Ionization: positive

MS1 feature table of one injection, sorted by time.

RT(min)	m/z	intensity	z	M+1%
16.99	142.0	2.1e2	-	-
17.03	224.0	2.1e2	-	-
17.06	224.0	1.8e2	-	-
17.10	142.0	1.9e2	-	-
17.14	142.0	2.1e2	-	-
17.22	224.0	2.1e2	-	-
17.23	142.0	2.2e2	-	-
17.29	162.1	2.0e2	-	-
17.34	64.0	2.0e2	-	-
17.36	142.0	1.9e2	-	-
17.38	162.1	2.1e2	-	-
17.40	83.1	2.2e2	-	-
17.43	162.1	1.8e2	-	-
17.53	162.1	2.1e2	-	-
17.62	142.0	1.9e2	-	-
17.66	64.0	1.9e2	-	-
17.74	195.1	1.4e2	-	-
17.77	195.1	2.2e2	-	-
17.77	142.0	2.0e2	-	-
17.79	83.1	2.1e2	-	-
17.82	142.0	1.8e2	-	-
17.83	162.1	2.0e2	-	-
17.88	64.0	1.9e2	-	-
17.88	162.1	2.1e2	-	-
17.92	64.0	1.7e2	-	-
17.92	142.0	2.1e2	-	-
17.95	64.0	1.8e2	-	-
17.98	589.5	2.2e2	-	-
17.98	83.1	1.9e2	-	-
17.98	142.0	1.8e2	-	-
17.99	124.1	2.2e2	-	-
18.01	338.3	2.1e2	-	-
18.02	83.1	2.2e2	-	-
18.05	415.0	2.2e2	-	-
18.09	64.0	2.2e2	-	-
18.11	83.1	1.8e2	-	-
18.11	124.1	2.2e2	-	-
18.12	64.0	1.9e2	-	-
18.14	64.0	2.1e2	-	-
18.20	142.0	2.0e2	-	-
